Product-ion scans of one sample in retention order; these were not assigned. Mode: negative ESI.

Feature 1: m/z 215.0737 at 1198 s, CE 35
w (≤ 15 %): 65.9570; 74.9925; 92.0493; 93.0526; 138.0385; 139.0419; 142.9965; 143.9998; 144.0081; 147.0999; 149.1156; 149.9615; 156.9424; 158.0075; 159.0110; 171.0191; 174.9405; 188.9536; 192.9510
m (15–50 %): 66.9649; 148.9609
s (> 50 %): 215.0737

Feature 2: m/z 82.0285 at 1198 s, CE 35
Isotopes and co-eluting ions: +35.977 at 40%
w (≤ 15 %): 55.0177; 64.0181; 65.9973; 66.0085
s (> 50 %): 82.0286

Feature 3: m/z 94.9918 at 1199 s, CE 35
w (≤ 15 %): 58.9707; 68.0130
s (> 50 %): 76.9688; 94.9918

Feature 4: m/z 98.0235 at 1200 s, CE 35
w (≤ 15 %): 52.9835; 66.0086; 70.0286; 80.0243; 83.0597
s (> 50 %): 98.0236

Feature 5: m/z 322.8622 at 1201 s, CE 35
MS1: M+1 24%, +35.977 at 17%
w (≤ 15 %): 64.0019; 66.9020; 76.0614; 111.8684; 126.1564; 198.1753; 203.1541; 226.9244; 230.9111; 270.9041; 287.8595; 300.8799; 302.0137; 304.1061; 305.0824; 318.8867
s (> 50 %): 256.8905; 296.8830; 322.8622

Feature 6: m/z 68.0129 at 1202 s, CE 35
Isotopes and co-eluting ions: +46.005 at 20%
w (≤ 15 %): 65.9974
m (15–50 %): 50.0024
s (> 50 %): 68.0130

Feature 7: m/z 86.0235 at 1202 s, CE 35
w (≤ 15 %): 52.6138; 58.8957; 62.3779; 75.3042; 75.7551; 79.2048; 79.2295; 83.8256
s (> 50 %): 86.0235

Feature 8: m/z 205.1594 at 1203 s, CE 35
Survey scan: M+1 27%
w (≤ 15 %): 56.9946; 59.9841; 90.9701; 109.0394; 138.9136; 148.9611; 163.0620; 164.9386; 166.0534; 178.0616; 189.1279; 190.9183
s (> 50 %): 205.1594

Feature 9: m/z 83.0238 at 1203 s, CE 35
w (≤ 15 %): 65.0133; 65.9974
s (> 50 %): 83.0239

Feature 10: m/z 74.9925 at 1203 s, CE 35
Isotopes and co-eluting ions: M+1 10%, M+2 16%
w (≤ 15 %): 59.9661; 72.9921
s (> 50 %): 74.9926

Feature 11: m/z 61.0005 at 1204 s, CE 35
s (> 50 %): 60.9919

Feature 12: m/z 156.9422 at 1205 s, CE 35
w (≤ 15 %): 65.0133; 74.9926; 92.0493; 93.0527; 115.0291; 130.0400; 156.9426
s (> 50 %): 90.9701

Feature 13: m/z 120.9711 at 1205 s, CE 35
w (≤ 15 %): 58.9707; 65.0133; 65.9974; 80.0132; 91.0290; 93.0334; 94.0287; 94.0400
m (15–50 %): 120.9712
s (> 50 %): 94.9919

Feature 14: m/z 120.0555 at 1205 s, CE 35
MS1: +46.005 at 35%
w (≤ 15 %): 61.9871; 65.0134; 65.9975; 79.0290; 93.0083
m (15–50 %): 94.9919
s (> 50 %): 120.0557

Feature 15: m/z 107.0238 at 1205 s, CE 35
w (≤ 15 %): 64.0055; 64.0181; 65.9974; 66.0086; 66.0167; 79.0290; 103.9190
s (> 50 %): 65.0134

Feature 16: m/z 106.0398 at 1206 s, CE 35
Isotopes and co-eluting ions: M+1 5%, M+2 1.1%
w (≤ 15 %): 62.9939; 64.0181; 64.8977; 65.0133
s (> 50 %): 106.0399

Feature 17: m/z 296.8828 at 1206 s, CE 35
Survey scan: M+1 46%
w (≤ 15 %): 102.0635; 149.0090; 156.9424; 164.9386; 188.9381; 188.9537; 208.9290; 214.9333; 232.9439; 243.2168; 248.9224; 258.9241; 274.9258
m (15–50 %): 190.9180; 230.9109; 296.8828
s (> 50 %): 256.8904

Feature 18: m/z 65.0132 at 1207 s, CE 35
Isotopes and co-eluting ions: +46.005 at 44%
w (≤ 15 %): 64.0055; 64.9690
s (> 50 %): 65.0133

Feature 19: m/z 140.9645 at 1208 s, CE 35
w (≤ 15 %): 63.9612; 72.0736; 90.9003; 97.0394; 99.0552; 114.0088
s (> 50 %): 74.9926

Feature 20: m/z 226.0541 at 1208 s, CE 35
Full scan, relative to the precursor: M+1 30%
w (≤ 15 %): 50.0190; 61.9871; 63.9613; 64.9692; 91.0581; 92.0492; 93.0333; 111.0446; 152.9166; 158.0353; 160.9352; 167.0661; 184.0708; 197.2038; 199.0616; 201.0978
m (15–50 %): 141.0006
s (> 50 %): 57.0334; 156.0116; 226.0540

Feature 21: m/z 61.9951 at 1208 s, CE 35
w (≤ 15 %): 60.9919
m (15–50 %): 61.9952
s (> 50 %): 61.9872

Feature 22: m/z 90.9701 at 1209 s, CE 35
w (≤ 15 %): 50.0024; 58.0535; 59.9661; 63.9596; 74.9896
s (> 50 %): 90.9702

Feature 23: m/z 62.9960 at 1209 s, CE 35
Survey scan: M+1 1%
s (> 50 %): 62.9962

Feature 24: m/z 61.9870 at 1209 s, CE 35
w (≤ 15 %): 60.9920
m (15–50 %): 61.9952
s (> 50 %): 61.9872

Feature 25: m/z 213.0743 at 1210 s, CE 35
w (≤ 15 %): 63.9613; 65.9685; 66.9649; 92.0494; 93.0528; 136.0428; 137.0464; 141.0007; 142.0043; 146.0967; 147.1000; 148.1124; 149.1156; 156.0118; 157.0153
m (15–50 %): 64.9691
s (> 50 %): 213.0781

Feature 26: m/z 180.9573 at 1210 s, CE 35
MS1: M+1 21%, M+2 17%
w (≤ 15 %): 75.9934; 82.0399; 154.0400; 180.9576
m (15–50 %): 140.9646; 158.9753
s (> 50 %): 74.9926

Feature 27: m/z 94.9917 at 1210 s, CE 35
w (≤ 15 %): 58.9707; 68.0130
s (> 50 %): 76.9688; 94.9918

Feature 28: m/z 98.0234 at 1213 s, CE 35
w (≤ 15 %): 63.9924; 66.0086; 70.0287; 80.0242
s (> 50 %): 98.0236

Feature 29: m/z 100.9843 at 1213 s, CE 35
w (≤ 15 %): 95.0957
m (15–50 %): 57.0333; 59.0319; 60.9918; 74.9925
s (> 50 %): 56.9946; 58.0286

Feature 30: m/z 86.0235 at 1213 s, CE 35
w (≤ 15 %): 57.0284; 73.0106
s (> 50 %): 86.0235

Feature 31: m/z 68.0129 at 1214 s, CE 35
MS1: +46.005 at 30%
w (≤ 15 %): 65.9974
m (15–50 %): 50.0024
s (> 50 %): 68.0130

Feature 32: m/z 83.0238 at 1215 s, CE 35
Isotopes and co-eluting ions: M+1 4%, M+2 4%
w (≤ 15 %): 54.9517; 56.0003; 65.0133; 74.0960
s (> 50 %): 83.0238

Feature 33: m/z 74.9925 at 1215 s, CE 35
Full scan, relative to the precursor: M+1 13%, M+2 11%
w (≤ 15 %): 57.9923; 59.9661; 72.9919
s (> 50 %): 74.9926

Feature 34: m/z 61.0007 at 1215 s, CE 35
s (> 50 %): 60.9919

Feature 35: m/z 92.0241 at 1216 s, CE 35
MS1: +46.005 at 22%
w (≤ 15 %): 50.0024; 64.0182; 80.1025
s (> 50 %): 65.0133; 92.0242

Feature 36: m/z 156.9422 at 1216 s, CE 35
w (≤ 15 %): 74.9926; 92.0493; 93.0527; 130.0400; 134.9602; 156.9427
s (> 50 %): 90.9701

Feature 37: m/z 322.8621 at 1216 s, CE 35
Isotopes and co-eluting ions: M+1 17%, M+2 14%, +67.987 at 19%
w (≤ 15 %): 75.8739; 75.8800; 100.9188; 119.0540; 127.0987; 151.1951; 190.9173; 217.1950; 223.2432; 230.9107; 236.7392; 270.9037; 300.8802; 309.8911; 314.9171
s (> 50 %): 256.8904; 296.8829; 322.8621

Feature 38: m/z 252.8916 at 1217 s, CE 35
w (≤ 15 %): 74.9927; 76.0379; 90.9702; 166.9237; 207.1389; 216.9229; 234.9211; 234.9333; 241.9006; 252.8925
m (15–50 %): 219.9061
s (> 50 %): 232.8959

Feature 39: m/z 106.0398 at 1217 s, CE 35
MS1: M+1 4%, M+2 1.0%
w (≤ 15 %): 64.0181; 79.0289
m (15–50 %): 65.0133
s (> 50 %): 106.0399

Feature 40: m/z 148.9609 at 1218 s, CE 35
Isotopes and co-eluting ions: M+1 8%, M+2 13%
w (≤ 15 %): 50.0337; 65.9973; 67.0290; 81.0449; 82.9890; 87.0250; 92.0240; 99.1115; 100.9257; 106.0400; 107.0237; 122.0241; 122.0347
s (> 50 %): 74.9926; 148.9610

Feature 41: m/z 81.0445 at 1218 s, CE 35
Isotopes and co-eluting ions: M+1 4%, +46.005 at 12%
w (≤ 15 %): 64.0181; 69.9161; 78.9577
m (15–50 %): 65.0133
s (> 50 %): 81.0446

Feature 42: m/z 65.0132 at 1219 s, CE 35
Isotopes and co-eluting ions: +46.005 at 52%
w (≤ 15 %): 64.0055; 64.9691
s (> 50 %): 65.0133

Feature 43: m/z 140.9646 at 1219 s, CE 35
w (≤ 15 %): 51.9092; 63.9612; 67.9906; 74.0027; 75.8957; 99.0554; 114.0087; 137.0973; 140.9648
s (> 50 %): 74.9926

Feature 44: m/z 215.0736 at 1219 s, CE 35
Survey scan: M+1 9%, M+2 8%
w (≤ 15 %): 64.9690; 65.9571; 74.9927; 92.0494; 93.0529; 138.0387; 139.0419; 142.9965; 144.0000; 144.0081; 147.1000; 149.1157; 156.9424; 158.0075; 159.0110; 171.0193; 174.9406; 188.9537; 192.9512
m (15–50 %): 66.9649; 148.9611
s (> 50 %): 215.0738

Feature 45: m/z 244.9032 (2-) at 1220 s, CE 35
w (≤ 15 %): 56.9945; 75.9934; 179.3615; 212.4184; 226.9224; 231.9133; 233.9121; 250.9402; 256.8900; 302.5193; 336.8757; 347.8103; 397.8547
m (15–50 %): 204.9130; 206.9493; 211.9170; 224.9066; 244.9033; 362.8551; 388.8342
s (> 50 %): 74.9926; 188.9388

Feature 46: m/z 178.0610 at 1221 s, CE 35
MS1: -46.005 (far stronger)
m (15–50 %): 58.9399; 65.0132; 67.0292; 82.0399; 91.0289; 94.0392; 94.9918; 104.0834; 114.8450; 119.0239; 122.9663; 136.0508; 137.9395; 151.0506; 166.9567
s (> 50 %): 178.0610

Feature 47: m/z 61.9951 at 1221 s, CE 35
w (≤ 15 %): 60.9920
m (15–50 %): 61.9952
s (> 50 %): 61.9872

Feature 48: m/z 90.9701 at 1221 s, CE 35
w (≤ 15 %): 50.0024; 59.9661; 64.0056; 64.0181; 67.0628; 73.0597; 74.9896
s (> 50 %): 90.9702

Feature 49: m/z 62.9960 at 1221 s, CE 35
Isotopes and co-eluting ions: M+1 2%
s (> 50 %): 62.9962

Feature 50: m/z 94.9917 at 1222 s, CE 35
w (≤ 15 %): 58.9707; 68.0130
s (> 50 %): 76.9688; 94.9918

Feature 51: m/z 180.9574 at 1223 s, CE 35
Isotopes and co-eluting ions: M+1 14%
w (≤ 15 %): 75.9935; 82.0398; 154.0404; 180.9572
m (15–50 %): 140.9646; 158.9753
s (> 50 %): 74.9926

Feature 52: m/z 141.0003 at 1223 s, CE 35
w (≤ 15 %): 54.0811; 63.9612; 75.9933; 93.0334; 96.1120; 99.0187; 99.0551; 114.0085; 141.0006
s (> 50 %): 74.9926

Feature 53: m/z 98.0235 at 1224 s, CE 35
w (≤ 15 %): 62.9720; 66.0087; 70.0286; 70.0821; 70.0879; 72.0163; 80.0130; 80.0244; 80.0374
s (> 50 %): 98.0236

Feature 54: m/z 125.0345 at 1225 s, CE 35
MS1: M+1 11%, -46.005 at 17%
m (15–50 %): 82.0398
s (> 50 %): 65.9973; 67.0290; 125.0346

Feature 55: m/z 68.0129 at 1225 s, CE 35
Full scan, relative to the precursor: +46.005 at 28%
w (≤ 15 %): 65.9973
m (15–50 %): 50.0024
s (> 50 %): 68.0130

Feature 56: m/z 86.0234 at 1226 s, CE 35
w (≤ 15 %): 52.6581; 55.1506; 57.6022; 60.5698; 63.7373; 63.9106; 67.4539; 69.0308; 75.7802; 79.2596; 80.5431
s (> 50 %): 86.0235

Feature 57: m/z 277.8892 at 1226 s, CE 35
m (15–50 %): 52.0717; 65.0450; 70.9966; 74.9926; 85.0297; 121.9179; 127.9459; 193.2371; 226.9243; 277.8885
s (> 50 %): 264.8999

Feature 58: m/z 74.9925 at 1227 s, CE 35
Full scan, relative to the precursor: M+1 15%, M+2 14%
w (≤ 15 %): 57.9923; 59.9661; 72.9920; 73.0188
s (> 50 %): 74.9926

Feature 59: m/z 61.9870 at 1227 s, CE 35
w (≤ 15 %): 60.9919
m (15–50 %): 61.9952
s (> 50 %): 61.9872

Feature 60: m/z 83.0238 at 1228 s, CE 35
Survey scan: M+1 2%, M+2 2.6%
w (≤ 15 %): 65.0133
s (> 50 %): 83.0238

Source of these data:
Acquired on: Q Exactive
Dose: 90 nM
Latitude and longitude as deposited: 48.15 N, 123.01 W
Setting: Puget Sound seawater, 8 m depth, summer
Material: marine particulate matter on filter
Method: HILIC negative mode DDA
Time: 24 hours
Treatment: 13C7,15N-labelled homarine
Project: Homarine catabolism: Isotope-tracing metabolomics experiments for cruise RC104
